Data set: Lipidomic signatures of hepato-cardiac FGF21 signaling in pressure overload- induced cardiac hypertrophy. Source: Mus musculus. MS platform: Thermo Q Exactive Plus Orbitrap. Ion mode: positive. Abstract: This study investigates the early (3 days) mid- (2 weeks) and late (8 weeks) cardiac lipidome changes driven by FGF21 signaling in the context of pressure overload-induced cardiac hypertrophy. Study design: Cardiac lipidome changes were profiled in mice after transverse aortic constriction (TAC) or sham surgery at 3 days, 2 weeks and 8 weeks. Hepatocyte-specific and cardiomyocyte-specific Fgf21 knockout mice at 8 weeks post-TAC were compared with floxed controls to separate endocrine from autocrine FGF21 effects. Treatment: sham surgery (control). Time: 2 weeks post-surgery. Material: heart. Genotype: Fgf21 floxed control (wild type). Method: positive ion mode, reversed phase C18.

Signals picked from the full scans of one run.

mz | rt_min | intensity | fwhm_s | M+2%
800.5194 | 4.87 | 1.2e6 | 7 | 11
816.4943 | 4.87 | 9.1e4 | 7 | -
599.5031 | 4.88 | 1.4e5 | 9 | -
885.4974 | 4.88 | 1.3e5 | 7 | -
788.5427 | 4.88 | 1.2e5 | 8 | -
195.1224 | 4.90 | 1.5e5 | 11 | -
678.5065 | 4.94 | 2.4e5 | 9 | -
323.4917 | 4.94 | 6.8e4 | 6 | -
430.6524 | 4.96 | 1.4e6 | 7 | -
802.5357 | 4.96 | 1.0e6 | 7 | -
1289.9435 | 4.96 | 7.5e5 | 7 | 32
812.5580 | 4.96 | 6.6e5 | 8 | -
649.5185 | 4.96 | 2.5e5 | 6 | -
926.5742 | 4.96 | 2.4e5 | 6 | -
931.5294 | 4.96 | 1.1e5 | 6 | -
887.5130 | 4.96 | 1.0e5 | 7 | -
909.5485 | 4.96 | 7.8e4 | 6 | -
300.1442 | 4.96 | 6.8e4 | 274 | -
468.4039 | 4.97 | 3.7e5 | 6 | -
838.6066 | 4.97 | 2.7e5 | 8 | -
323.2409 | 4.97 | 1.2e5 | 6 | -
818.5085 | 4.97 | 9.1e4 | 6 | -
858.5037 | 4.99 | 2.1e5 | 7 | -
822.5623 | 4.99 | 9.9e4 | 11 | -
723.5407 | 5.00 | 5.0e5 | 8 | 10
766.5381 | 5.00 | 2.2e5 | 9 | -
795.5147 | 5.00 | 7.1e4 | 8 | -
448.4353 | 5.02 | 2.3e5 | 5 | -
337.2728 | 5.02 | 2.2e5 | 8 | -
774.5069 | 5.02 | 1.6e5 | 7 | -
790.5592 | 5.02 | 1.3e5 | 6 | -
834.6006 | 5.02 | 8.5e4 | 130 | -
773.5338 | 5.02 | 7.9e4 | 7 | -
518.5139 | 5.02 | 6.7e4 | 3 | -
912.6216 | 5.03 | 3.2e5 | 7 | 20
705.5535 | 5.03 | 2.3e5 | 7 | -
339.2885 | 5.03 | 2.0e5 | 9 | -
425.4906 | 5.03 | 1.1e5 | 124 | -
892.5255 | 5.03 | 8.4e4 | 7 | -
298.1857 | 5.03 | 7.1e4 | 270 | -
170.0963 | 5.03 | 6.6e4 | 272 | -
870.5987 | 5.04 | 1.3e5 | 6 | -
862.5874 | 5.04 | 9.4e4 | 14 | -
911.5126 | 5.06 | 1.9e5 | 13 | -
762.5070 | 5.07 | 9.2e5 | 7 | 11
812.5219 | 5.07 | 6.3e5 | 6 | 15
784.4886 | 5.07 | 1.2e5 | 6 | -
809.5155 | 5.07 | 9.5e4 | 11 | -
834.5042 | 5.07 | 8.2e4 | 5 | -
816.5522 | 5.09 | 7.9e5 | 7 | -
766.5540 | 5.09 | 9.4e4 | 4 | -
420.2955 | 5.09 | 7.1e4 | 204 | -
516.3321 | 5.10 | 7.5e4 | 205 | -
814.5737 | 5.12 | 5.3e5 | 11 | 14
195.1224 | 5.12 | 1.6e5 | 4 | -
862.6063 | 5.13 | 1.2e6 | 12 | 13
842.5090 | 5.13 | 2.4e5 | 12 | -
788.5234 | 5.13 | 2.3e5 | 7 | -
904.5903 | 5.13 | 2.2e5 | 6 | -
498.4147 | 5.13 | 1.5e5 | 5 | -
738.5428 | 5.13 | 1.5e5 | 13 | -
894.5215 | 5.13 | 1.2e5 | 13 | -
918.6057 | 5.13 | 1.1e5 | 6 | -
937.6627 | 5.13 | 8.2e4 | 11 | -
884.4932 | 5.13 | 7.0e4 | 11 | -
876.5590 | 5.14 | 1.0e6 | 6 | -
859.5327 | 5.14 | 5.3e5 | 6 | 16
881.5153 | 5.14 | 4.2e5 | 6 | 15
881.5684 | 5.14 | 4.2e5 | 6 | -
938.6373 | 5.14 | 2.0e5 | 7 | -
728.5221 | 5.14 | 1.2e5 | 11 | -
903.4953 | 5.14 | 1.0e5 | 5 | -
848.5928 | 5.14 | 1.0e5 | 11 | -
195.1223 | 5.15 | 1.6e5 | 3 | -
274.1645 | 5.15 | 6.7e4 | 272 | -
736.4912 | 5.17 | 1.5e6 | 6 | 9
758.4730 | 5.17 | 1.5e5 | 6 | -
886.5710 | 5.17 | 7.2e4 | 6 | -
834.5264 | 5.18 | 3.0e5 | 14 | -
553.8939 | 5.19 | 6.7e5 | 14 | -
1106.7815 | 5.19 | 1.7e5 | 7 | 31
776.5209 | 5.19 | 1.1e5 | 5 | -
817.4976 | 5.19 | 6.8e4 | 5 | -
704.5224 | 5.20 | 4.8e5 | 15 | -
872.5783 | 5.20 | 2.3e5 | 6 | -
907.5291 | 5.20 | 2.2e5 | 4 | -
623.5023 | 5.20 | 2.0e5 | 11 | -
812.5424 | 5.20 | 1.7e5 | 7 | -
857.5878 | 5.20 | 8.0e4 | 5 | -
930.6060 | 5.22 | 1.4e5 | 4 | -
818.5704 | 5.23 | 4.8e5 | 7 | -
645.4754 | 5.25 | 1.2e6 | 7 | -
430.6521 | 5.25 | 5.2e5 | 7 | -
888.5987 | 5.25 | 3.5e5 | 8 | -
874.6066 | 5.25 | 3.4e5 | 4 | -
846.5953 | 5.25 | 3.3e5 | 7 | -
742.5376 | 5.25 | 1.8e5 | 10 | -
542.5653 | 5.25 | 1.8e5 | 35 | -
738.5071 | 5.26 | 6.9e5 | 5 | -
768.5510 | 5.26 | 4.2e5 | 8 | -
1257.3378 | 5.26 | 1.5e5 | 9 | -
323.2408 | 5.26 | 7.2e4 | 7 | -
902.5733 | 5.28 | 1.2e6 | 8 | 24
885.5452 | 5.28 | 5.3e5 | 7 | -
902.5523 | 5.28 | 2.9e5 | 7 | -
830.8320 | 5.28 | 2.6e5 | 5 | -
850.5918 | 5.28 | 2.3e5 | 11 | -
495.8881 | 5.30 | 1.2e6 | 6 | -
207.7658 | 5.30 | 1.1e6 | 7 | -
207.7629 | 5.30 | 4.7e5 | 7 | -
835.5274 | 5.30 | 4.6e5 | 7 | -
714.5430 | 5.30 | 2.5e5 | 8 | -
842.0563 | 5.30 | 2.4e5 | 8 | -
468.3886 | 5.30 | 1.5e5 | 9 | -
208.1326 | 5.30 | 9.8e4 | 10 | -
1274.8098 | 5.31 | 4.2e5 | 9 | -
829.7800 | 5.31 | 4.0e5 | 7 | -
849.5347 | 5.31 | 3.6e5 | 7 | -
788.5564 | 5.31 | 3.4e5 | 8 | -
195.1223 | 5.31 | 1.9e5 | 11 | -
330.9276 | 5.31 | 1.8e5 | 6 | -
208.0166 | 5.31 | 1.5e5 | 5 | -
829.5751 | 5.31 | 1.4e5 | 6 | -
207.5144 | 5.31 | 1.4e5 | 6 | -
1265.3237 | 5.31 | 1.3e5 | 10 | -
829.5692 | 5.31 | 1.3e5 | 7 | -
208.0151 | 5.31 | 7.7e4 | 7 | -
204.1380 | 5.31 | 7.2e4 | 45 | -
808.5853 | 5.33 | 7.0e5 | 6 | -
1273.8071 | 5.33 | 2.5e5 | 9 | -
1264.8220 | 5.33 | 2.0e5 | 9 | -
226.1196 | 5.33 | 9.7e4 | 7 | -
419.3123 | 5.34 | 8.7e5 | 6 | -
837.6135 | 5.34 | 8.5e5 | 7 | -
859.5238 | 5.34 | 2.6e5 | 5 | -
1275.3096 | 5.34 | 2.0e5 | 10 | -
651.5339 | 5.34 | 2.0e5 | 6 | -
1256.8396 | 5.34 | 1.8e5 | 10 | -
869.5266 | 5.36 | 2.9e5 | 20 | -
782.5604 | 5.37 | 1.3e6 | 11 | -
859.0284 | 5.37 | 1.2e5 | 7 | -
183.1013 | 5.37 | 9.4e4 | 53 | -
227.1272 | 5.37 | 8.2e4 | 15 | -
834.5272 | 5.38 | 2.2e5 | 15 | -
1267.3306 | 5.38 | 2.2e5 | 7 | -
742.5357 | 5.38 | 1.9e5 | 7 | -
784.4869 | 5.38 | 1.9e5 | 7 | -
934.4963 | 5.38 | 8.9e4 | 7 | -
868.5044 | 5.38 | 8.8e4 | 9 | -
762.5418 | 5.39 | 6.6e5 | 7 | -
889.6034 | 5.39 | 1.8e5 | 10 | -
195.1223 | 5.39 | 1.7e5 | 7 | -
1268.8339 | 5.39 | 1.7e5 | 7 | -
549.4869 | 5.39 | 9.9e4 | 10 | -
874.6062 | 5.41 | 3.5e5 | 15 | -
853.0462 | 5.41 | 2.0e5 | 15 | -
305.3024 | 5.41 | 1.2e5 | 55 | -
381.3505 | 5.41 | 7.3e4 | 4 | -
1307.8015 | 5.41 | 7.1e4 | 3 | -
162.1274 | 5.41 | 7.0e4 | 52 | -
868.5215 | 5.42 | 4.8e5 | 20 | -
920.5381 | 5.42 | 1.9e5 | 10 | -
269.2105 | 5.42 | 6.6e4 | 48 | -
826.5376 | 5.44 | 3.0e5 | 8 | -
752.5189 | 5.44 | 2.3e5 | 12 | -
228.1953 | 5.44 | 1.3e5 | 52 | -
788.5887 | 5.44 | 1.1e5 | 8 | -
242.2585 | 5.44 | 7.8e4 | 52 | -
910.5093 | 5.44 | 7.4e4 | 6 | -
298.1853 | 5.44 | 6.9e4 | 50 | -
937.5270 | 5.45 | 2.2e5 | 11 | -
963.6797 | 5.45 | 1.5e5 | 12 | -
195.1853 | 5.45 | 6.7e4 | 50 | -
838.5346 | 5.46 | 8.0e5 | 6 | 16
862.6037 | 5.46 | 1.8e5 | 9 | -
920.6189 | 5.46 | 6.7e4 | 4 | -
878.5735 | 5.48 | 8.6e5 | 7 | -
1034.7966 | 5.48 | 8.4e5 | 7 | 26
861.5460 | 5.48 | 3.6e5 | 8 | 18
345.6032 | 5.48 | 3.5e5 | 7 | -
883.5299 | 5.48 | 2.2e5 | 7 | -
186.1962 | 5.48 | 7.9e4 | 53 | -
791.5428 | 5.48 | 7.7e4 | 8 | -
540.4466 | 5.48 | 7.1e4 | 52 | -
186.0577 | 5.49 | 5.3e5 | 19 | -
212.2117 | 5.49 | 3.2e5 | 59 | -
711.5411 | 5.49 | 2.6e5 | 8 | -
790.5758 | 5.49 | 1.4e5 | 14 | -
152.0703 | 5.49 | 1.2e5 | 55 | -
214.2273 | 5.49 | 1.0e5 | 20 | -
914.5739 | 5.49 | 8.6e4 | 4 | -
820.5286 | 5.49 | 7.3e4 | 5 | -
810.5287 | 5.52 | 7.3e4 | 5 | -
358.2580 | 5.52 | 7.1e4 | 15 | -
814.5353 | 5.54 | 1.5e6 | 7 | -
923.6470 | 5.54 | 4.5e5 | 9 | 19
164.1431 | 5.54 | 4.1e5 | 15 | -
721.5855 | 5.54 | 3.7e5 | 9 | -
881.6014 | 5.54 | 3.4e5 | 7 | -
822.5275 | 5.54 | 3.2e5 | 12 | -
820.5844 | 5.54 | 2.8e5 | 10 | -
764.5395 | 5.54 | 2.4e5 | 4 | -
844.5065 | 5.54 | 2.3e5 | 8 | -
778.5545 | 5.54 | 1.9e5 | 4 | -
840.5869 | 5.54 | 1.8e5 | 12 | -
195.1224 | 5.54 | 1.6e5 | 7 | -
677.4330 | 5.54 | 9.4e4 | 4 | -
839.5533 | 5.56 | 7.9e5 | 11 | -
850.6055 | 5.56 | 7.3e5 | 9 | 15
623.5030 | 5.56 | 6.8e5 | 12 | -
909.6314 | 5.56 | 6.5e5 | 8 | 17
867.5846 | 5.56 | 6.2e5 | 9 | 17
599.5031 | 5.56 | 1.4e5 | 12 | -
867.5657 | 5.56 | 1.2e5 | 8 | -
895.6165 | 5.56 | 1.0e5 | 7 | -
909.6092 | 5.56 | 8.4e4 | 9 | -
722.4902 | 5.56 | 8.1e4 | 4 | -
376.2686 | 5.56 | 6.8e4 | 52 | -
816.5539 | 5.58 | 5.1e5 | 9 | -
835.6023 | 5.58 | 2.8e5 | 12 | -
836.5883 | 5.58 | 1.4e5 | 9 | -
1249.7372 | 5.58 | 1.4e5 | 5 | -
582.4722 | 5.58 | 1.3e5 | 6 | -
832.4860 | 5.59 | 1.6e5 | 4 | -
1227.7543 | 5.59 | 7.5e4 | 4 | -
385.3455 | 5.59 | 7.3e4 | 4 | -
416.2999 | 5.59 | 6.8e4 | 15 | -
882.6005 | 5.61 | 1.2e6 | 8 | 20
880.5836 | 5.61 | 1.2e6 | 8 | -
906.5994 | 5.61 | 8.6e5 | 8 | 21
814.6055 | 5.61 | 3.3e5 | 20 | 18
848.5778 | 5.61 | 1.5e5 | 10 | -
836.5419 | 5.61 | 1.4e5 | 19 | -
502.3152 | 5.61 | 1.2e5 | 18 | -
734.5694 | 5.61 | 9.5e4 | 8 | -
496.4199 | 5.61 | 9.2e4 | 52 | -
800.5884 | 5.61 | 8.7e4 | 4 | -
880.5629 | 5.62 | 1.6e5 | 7 | -
445.3668 | 5.62 | 9.8e4 | 11 | -
883.5832 | 5.62 | 8.9e4 | 6 | -
239.1273 | 5.62 | 8.6e4 | 52 | -
845.4389 | 5.62 | 7.8e4 | 12 | -
836.6066 | 5.62 | 7.5e4 | 12 | -
791.5134 | 5.64 | 6.6e5 | 3 | -
194.1173 | 5.64 | 4.8e5 | 53 | -
766.5386 | 5.64 | 3.9e5 | 6 | -
776.5599 | 5.64 | 2.2e5 | 10 | -
826.4770 | 5.64 | 1.9e5 | 9 | -
875.6061 | 5.64 | 1.8e5 | 7 | -
484.3836 | 5.64 | 1.4e5 | 53 | -
896.6155 | 5.64 | 1.3e5 | 9 | -
906.5766 | 5.64 | 1.3e5 | 6 | -
885.5468 | 5.64 | 1.2e5 | 8 | -
846.5734 | 5.64 | 9.4e4 | 6 | -
903.6567 | 5.64 | 8.2e4 | 7 | -
330.3360 | 5.64 | 8.1e4 | 50 | -
861.6098 | 5.64 | 7.9e4 | 5 | -
165.1465 | 5.64 | 7.5e4 | 51 | -
647.5030 | 5.65 | 1.4e6 | 7 | -
875.6261 | 5.65 | 9.2e5 | 8 | -
625.5187 | 5.65 | 6.7e5 | 6 | -
889.6416 | 5.65 | 5.4e5 | 7 | -
647.4736 | 5.65 | 3.5e5 | 6 | 18
692.5221 | 5.65 | 3.4e5 | 8 | -
902.5738 | 5.65 | 2.9e5 | 8 | -
714.5431 | 5.65 | 2.1e5 | 8 | -
195.1223 | 5.65 | 1.8e5 | 5 | -
440.3579 | 5.65 | 1.6e5 | 240 | -
798.5641 | 5.65 | 1.3e5 | 9 | -
758.5124 | 5.65 | 1.2e5 | 6 | -
556.4415 | 5.65 | 9.7e4 | 38 | -
394.3519 | 5.65 | 9.2e4 | 49 | -
570.4569 | 5.65 | 8.8e4 | 53 | -
355.2831 | 5.65 | 8.4e4 | 48 | -
256.2629 | 5.65 | 7.9e4 | 53 | -
814.5566 | 5.65 | 7.8e4 | 6 | -
164.1068 | 5.65 | 7.1e4 | 49 | -
184.0730 | 5.67 | 1.3e6 | 6 | -
242.2837 | 5.67 | 1.4e5 | 51 | -
694.4593 | 5.67 | 1.1e5 | 14 | -
915.6395 | 5.67 | 9.5e4 | 12 | -
208.1328 | 5.67 | 9.4e4 | 4 | -
199.3666 | 5.67 | 8.9e4 | 5 | -
392.2868 | 5.67 | 8.6e4 | 29 | -
227.1273 | 5.67 | 8.3e4 | 31 | -
183.0778 | 5.67 | 7.4e4 | 48 | -
865.5689 | 5.68 | 6.9e5 | 8 | -
649.5192 | 5.68 | 5.1e5 | 9 | -
848.5423 | 5.68 | 2.4e5 | 8 | -
784.5853 | 5.68 | 1.7e5 | 7 | -
404.4088 | 5.68 | 1.6e5 | 4 | -
864.6013 | 5.68 | 1.4e5 | 9 | 38
297.2417 | 5.68 | 8.0e4 | 53 | -
290.1591 | 5.68 | 7.8e4 | 51 | -
614.4834 | 5.68 | 7.5e4 | 48 | -
380.3362 | 5.68 | 7.1e4 | 47 | -
172.1522 | 5.68 | 7.0e4 | 50 | -
865.5484 | 5.70 | 1.1e5 | 7 | -
170.0961 | 5.70 | 8.5e4 | 48 | -
861.5474 | 5.70 | 7.8e4 | 6 | -
827.4798 | 5.70 | 7.3e4 | 10 | -
408.3676 | 5.70 | 6.8e4 | 51 | -
352.3048 | 5.70 | 6.8e4 | 8 | -
416.2483 | 5.70 | 6.7e4 | 29 | -
828.5504 | 5.72 | 1.4e6 | 9 | -
791.5777 | 5.72 | 1.2e6 | 17 | -
864.6210 | 5.72 | 1.1e6 | 12 | -
746.5120 | 5.72 | 3.8e5 | 7 | -
844.5237 | 5.72 | 1.8e5 | 11 | -
715.5743 | 5.72 | 1.4e5 | 12 | -
914.6372 | 5.72 | 1.2e5 | 15 | -
526.4308 | 5.72 | 1.1e5 | 53 | -
939.6777 | 5.72 | 7.1e4 | 10 | -
510.3698 | 5.74 | 4.5e5 | 9 | -
893.6000 | 5.74 | 2.3e5 | 14 | 34
195.1223 | 5.74 | 1.7e5 | 7 | -
383.0288 | 5.74 | 1.6e5 | 9 | -
850.2495 | 5.74 | 1.3e5 | 5 | -
851.2502 | 5.74 | 1.2e5 | 4 | -
396.3311 | 5.74 | 1.1e5 | 54 | -
907.6174 | 5.74 | 1.1e5 | 12 | -
829.5368 | 5.74 | 1.1e5 | 13 | -
802.5363 | 5.75 | 5.4e5 | 16 | -
838.6053 | 5.75 | 4.4e5 | 13 | -
765.0519 | 5.75 | 4.2e5 | 9 | -
844.5827 | 5.75 | 2.3e5 | 9 | -
935.6467 | 5.75 | 2.2e5 | 12 | -
949.6629 | 5.75 | 1.4e5 | 13 | -
794.5086 | 5.75 | 7.0e4 | 12 | -
383.2796 | 5.77 | 9.5e4 | 7 | -
732.4963 | 5.77 | 7.3e4 | 10 | -
762.5071 | 5.78 | 1.7e6 | 9 | 10
719.5697 | 5.78 | 1.3e6 | 9 | 11
688.4908 | 5.78 | 1.6e5 | 9 | -
824.5782 | 5.78 | 1.3e5 | 10 | -
337.2728 | 5.78 | 1.1e5 | 13 | -
772.5285 | 5.78 | 9.8e4 | 7 | -
741.5506 | 5.78 | 7.6e4 | 4 | -
747.5173 | 5.80 | 1.1e6 | 9 | 12
854.5658 | 5.80 | 9.8e5 | 9 | -
890.6374 | 5.80 | 6.8e5 | 8 | 14
769.4992 | 5.80 | 6.4e5 | 7 | 12
828.5334 | 5.80 | 2.1e5 | 6 | -
734.5788 | 5.80 | 2.1e5 | 6 | -
877.6251 | 5.80 | 1.9e5 | 11 | -
870.5422 | 5.80 | 9.8e4 | 7 | -
784.4892 | 5.80 | 6.7e4 | 7 | -
720.4965 | 5.82 | 1.1e6 | 7 | 11
792.5754 | 5.82 | 6.6e5 | 7 | -
848.6362 | 5.82 | 2.4e5 | 8 | -
834.6213 | 5.82 | 1.9e5 | 4 | -
851.6332 | 5.82 | 1.8e5 | 7 | -
426.3206 | 5.82 | 1.8e5 | 7 | -
817.5943 | 5.82 | 1.6e5 | 7 | -
738.5427 | 5.82 | 1.5e5 | 9 | -
810.6004 | 5.82 | 1.5e5 | 13 | -
791.4803 | 5.82 | 7.7e4 | 7 | -
572.5244 | 5.82 | 7.0e4 | 4 | -
812.5559 | 5.82 | 6.6e4 | 14 | -
517.9022 | 5.84 | 1.1e6 | 7 | -
1034.7969 | 5.84 | 4.6e5 | 8 | 22
345.6034 | 5.84 | 1.1e5 | 7 | -
664.5272 | 5.84 | 7.4e4 | 10 | -
778.5378 | 5.86 | 6.6e5 | 15 | -
840.5498 | 5.86 | 3.9e5 | 12 | 14
846.5990 | 5.86 | 1.5e5 | 8 | -
300.1438 | 5.86 | 7.1e4 | 54 | -
613.5188 | 5.88 | 3.6e5 | 8 | -
890.5751 | 5.88 | 2.3e5 | 8 | -
627.5346 | 5.88 | 1.7e5 | 7 | -
866.5899 | 5.88 | 1.6e5 | 8 | -
284.2061 | 5.88 | 8.2e4 | 49 | -
873.5453 | 5.90 | 1.4e5 | 13 | -
904.5906 | 5.90 | 9.5e4 | 7 | -
718.5383 | 5.91 | 3.4e5 | 15 | -
394.0354 | 5.91 | 2.0e5 | 8 | -
394.2863 | 5.91 | 1.8e5 | 9 | -
760.5852 | 5.91 | 1.8e5 | 10 | -
772.4894 | 5.91 | 1.0e5 | 8 | -
525.0453 | 5.92 | 9.1e5 | 9 | -
787.0632 | 5.92 | 7.0e5 | 8 | -
836.5562 | 5.92 | 2.7e5 | 11 | -
790.5572 | 5.92 | 1.7e5 | 5 | -
872.5383 | 5.92 | 1.5e5 | 12 | -
872.6270 | 5.92 | 1.5e5 | 11 | -
915.6784 | 5.92 | 1.3e5 | 14 | -
184.0731 | 5.94 | 8.8e5 | 8 | -
805.0508 | 5.94 | 1.7e5 | 8 | -
195.1223 | 5.94 | 1.7e5 | 4 | -
827.6106 | 5.94 | 1.5e5 | 13 | -
760.5647 | 5.94 | 1.5e5 | 12 | -
852.6105 | 5.94 | 9.8e4 | 9 | -
195.7661 | 5.94 | 9.6e4 | 7 | -
890.5307 | 5.94 | 7.5e4 | 12 | -
811.0285 | 5.94 | 7.3e4 | 7 | -
171.1489 | 5.96 | 6.0e5 | 43 | -
820.5242 | 5.96 | 4.6e5 | 12 | -
721.5716 | 5.96 | 1.8e5 | 6 | -
885.4928 | 5.96 | 1.0e5 | 11 | -
1004.7597 | 5.96 | 8.3e4 | 7 | -
